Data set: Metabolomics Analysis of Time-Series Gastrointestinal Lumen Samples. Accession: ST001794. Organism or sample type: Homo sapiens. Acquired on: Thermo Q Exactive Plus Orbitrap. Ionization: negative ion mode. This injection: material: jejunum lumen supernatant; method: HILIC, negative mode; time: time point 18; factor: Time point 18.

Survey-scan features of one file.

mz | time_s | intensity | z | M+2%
89.023 | 789 | 2.3e5 | - | -
94.924 | 789 | 2.5e5 | - | -
126.879 | 789 | 9.7e4 | - | -
248.960 | 789 | 1.1e5 | - | -
65.013 | 791 | 1.1e5 | - | -
94.924 | 791 | 2.6e5 | - | -
116.927 | 792 | 2.3e5 | - | -
96.959 | 792 | 7.1e4 | - | -
164.835 | 792 | 3.6e5 | - | -
132.866 | 793 | 3.1e5 | - | -
92.926 | 793 | 4.2e5 | - | -
94.924 | 793 | 2.7e5 | - | -
94.924 | 796 | 2.7e5 | - | -
104.952 | 796 | 1.5e5 | - | -
116.927 | 798 | 2.8e5 | - | -
94.924 | 798 | 2.7e5 | - | -
61.987 | 798 | 1.8e5 | - | -
146.937 | 798 | 1.6e5 | - | -
116.927 | 799 | 3.1e5 | - | -
92.926 | 801 | 4.3e5 | - | -
102.955 | 801 | 4.2e5 | - | -
116.927 | 801 | 3.2e5 | - | -
104.952 | 801 | 1.5e5 | - | -
100.932 | 801 | 7.9e4 | - | -
94.924 | 801 | 2.9e5 | - | -
65.013 | 802 | 1.1e5 | - | -
100.932 | 802 | 8.3e4 | - | -
94.924 | 802 | 3.0e5 | - | -
132.866 | 803 | 2.7e5 | - | -
92.926 | 803 | 4.6e5 | - | -
61.987 | 803 | 1.9e5 | - | -
100.932 | 803 | 9.0e4 | - | -
116.927 | 804 | 3.5e5 | - | -
116.024 | 804 | 7.2e4 | - | -
94.924 | 805 | 3.2e5 | - | -
100.932 | 805 | 9.5e4 | - | -
115.919 | 806 | 7.9e4 | - | -
132.866 | 807 | 2.7e5 | - | -
61.987 | 807 | 1.9e5 | - | -
104.952 | 807 | 1.4e5 | - | -
100.932 | 807 | 1.1e5 | - | -
75.007 | 807 | 7.4e4 | - | -
61.987 | 807 | 1.8e5 | - | -
387.114 | 808 | 7.4e4 | 1 | -
75.007 | 808 | 7.3e4 | - | -
115.919 | 808 | 9.4e4 | - | -
100.932 | 809 | 1.2e5 | - | -
65.013 | 810 | 1.3e5 | - | -
61.987 | 810 | 1.9e5 | - | -
104.952 | 811 | 1.5e5 | - | -
94.924 | 811 | 3.5e5 | - | -
61.987 | 811 | 1.9e5 | - | -
75.007 | 811 | 7.2e4 | - | -
162.838 | 811 | 6.2e5 | - | -
115.919 | 812 | 1.1e5 | - | -
61.987 | 812 | 2.0e5 | - | -
116.927 | 813 | 4.8e5 | - | -
115.919 | 813 | 1.3e5 | - | -
61.987 | 813 | 2.0e5 | - | -
162.838 | 813 | 6.2e5 | - | -
65.013 | 814 | 1.4e5 | - | -
115.919 | 814 | 1.2e5 | - | -
162.838 | 815 | 6.0e5 | - | -
132.866 | 815 | 2.3e5 | - | -
94.924 | 815 | 3.7e5 | - | -
61.987 | 815 | 2.1e5 | - | -
116.927 | 816 | 5.1e5 | - | -
115.919 | 816 | 1.4e5 | - | -
132.866 | 817 | 2.1e5 | - | -
61.987 | 817 | 2.1e5 | - | -
61.987 | 818 | 2.0e5 | - | -
61.987 | 819 | 2.1e5 | - | -
132.866 | 819 | 2.0e5 | - | -
92.926 | 820 | 5.7e5 | - | -
94.924 | 820 | 3.9e5 | - | -
65.013 | 821 | 1.3e5 | - | -
94.924 | 821 | 3.8e5 | - | -
116.927 | 821 | 6.0e5 | - | -
61.987 | 821 | 2.1e5 | - | -
92.926 | 821 | 5.7e5 | - | -
132.866 | 822 | 2.0e5 | - | -
92.926 | 822 | 5.7e5 | - | -
94.924 | 822 | 4.0e5 | - | -
116.927 | 823 | 6.3e5 | - | -
117.927 | 823 | 7.6e4 | - | -
75.007 | 824 | 7.3e4 | - | -
116.927 | 824 | 6.4e5 | - | -
115.919 | 824 | 2.0e5 | - | -
61.987 | 824 | 2.3e5 | - | -
140.985 | 824 | 7.2e4 | - | -
162.838 | 824 | 3.9e5 | - | -
92.926 | 826 | 5.6e5 | - | -
140.985 | 827 | 7.6e4 | - | -
162.838 | 827 | 3.9e5 | - | -
132.866 | 827 | 2.0e5 | - | -
92.926 | 827 | 6.0e5 | - | -
65.013 | 827 | 1.8e5 | - | -
162.838 | 828 | 3.8e5 | - | -
255.821 | 828 | 2.0e5 | - | -
102.955 | 829 | 3.6e5 | - | -
94.924 | 829 | 3.9e5 | - | -
61.987 | 829 | 2.3e5 | - | -
92.926 | 830 | 5.8e5 | - | -
65.013 | 831 | 1.7e5 | - | -
119.945 | 831 | 1.4e5 | - | -
132.866 | 831 | 2.0e5 | - | -
102.955 | 832 | 3.5e5 | - | -
162.838 | 832 | 2.9e5 | - | -
257.818 | 832 | 2.0e5 | - | -
259.815 | 832 | 7.2e4 | - | -
94.924 | 833 | 4.3e5 | - | -
75.007 | 833 | 7.7e4 | - | -
132.866 | 834 | 1.8e5 | - | -
134.893 | 834 | 7.9e4 | - | -
162.838 | 834 | 2.7e5 | - | -
61.987 | 834 | 2.6e5 | - | -
92.926 | 835 | 6.3e5 | - | -
61.987 | 836 | 2.6e5 | - | -
134.893 | 836 | 7.4e4 | - | -
61.987 | 837 | 2.5e5 | - | -
100.932 | 837 | 4.4e5 | - | -
96.921 | 837 | 7.7e4 | - | -
92.926 | 837 | 6.4e5 | - | -
102.955 | 837 | 3.3e5 | - | -
115.919 | 837 | 3.1e5 | - | -
197.807 | 837 | 1.5e5 | - | -
195.810 | 837 | 1.0e5 | - | -
61.987 | 837 | 2.7e5 | - | -
94.924 | 837 | 4.2e5 | - | -
115.919 | 838 | 3.2e5 | - | -
92.926 | 838 | 6.3e5 | - | -
96.921 | 839 | 8.0e4 | - | -
65.013 | 839 | 1.7e5 | - | -
61.987 | 840 | 2.7e5 | - | -
140.985 | 840 | 8.1e4 | - | -
65.013 | 840 | 1.7e5 | - | -
102.955 | 841 | 3.5e5 | - | -
92.926 | 842 | 6.4e5 | - | -
96.921 | 842 | 8.0e4 | - | -
134.894 | 842 | 8.9e4 | - | -
140.985 | 842 | 8.9e4 | - | -
61.987 | 843 | 2.7e5 | - | -
119.945 | 843 | 1.6e5 | - | -
94.924 | 844 | 4.5e5 | - | -
96.921 | 844 | 7.7e4 | - | -
132.866 | 844 | 1.8e5 | - | -
100.932 | 845 | 5.2e5 | - | -
65.013 | 845 | 1.8e5 | - | -
92.926 | 846 | 6.4e5 | - | -
94.924 | 846 | 4.4e5 | - | -
61.987 | 846 | 3.1e5 | - | -
102.955 | 847 | 3.0e5 | - | -
61.987 | 848 | 2.7e5 | - | -
61.987 | 849 | 3.1e5 | - | -
65.013 | 850 | 2.0e5 | - | -
94.924 | 850 | 4.6e5 | - | -
61.987 | 852 | 3.2e5 | - | -
144.922 | 852 | 2.4e5 | - | -
94.924 | 853 | 4.7e5 | - | -
65.013 | 853 | 2.2e5 | - | -
144.922 | 853 | 2.4e5 | 1 | -
61.987 | 854 | 3.4e5 | - | -
144.922 | 854 | 2.5e5 | - | -
94.924 | 855 | 4.9e5 | - | -
132.866 | 855 | 1.6e5 | - | -
101.932 | 855 | 1.1e5 | - | -
116.024 | 855 | 7.5e4 | - | -
82.953 | 855 | 8.2e4 | - | -
115.919 | 856 | 5.9e5 | - | -
61.987 | 856 | 3.5e5 | - | -
65.013 | 857 | 1.9e5 | - | -
144.922 | 857 | 2.7e5 | - | -
102.955 | 857 | 2.4e5 | - | -
104.952 | 857 | 8.7e4 | - | -
116.024 | 859 | 7.7e4 | - | -
61.987 | 860 | 3.7e5 | - | -
101.932 | 860 | 1.3e5 | - | -
96.959 | 860 | 1.0e5 | - | -
94.924 | 860 | 5.0e5 | - | -
101.932 | 860 | 1.3e5 | - | -
65.013 | 861 | 2.4e5 | - | -
89.023 | 862 | 3.1e5 | - | -
96.921 | 862 | 8.5e4 | - | -
132.866 | 862 | 1.5e5 | - | -
101.932 | 862 | 1.3e5 | - | -
142.977 | 863 | 7.5e4 | - | -
144.922 | 863 | 3.7e5 | - | -
104.952 | 863 | 7.4e4 | - | -
65.013 | 863 | 2.5e5 | - | -
101.932 | 863 | 1.5e5 | - | -
94.924 | 865 | 4.4e5 | - | -
144.922 | 865 | 4.0e5 | - | -
102.955 | 865 | 2.1e5 | - | -
132.866 | 865 | 1.5e5 | - | -
75.007 | 865 | 7.5e4 | - | -
104.952 | 865 | 7.8e4 | - | -
102.955 | 865 | 2.1e5 | - | -
82.953 | 866 | 1.1e5 | - | -
85.003 | 866 | 7.3e4 | - | -
61.987 | 866 | 3.9e5 | - | -
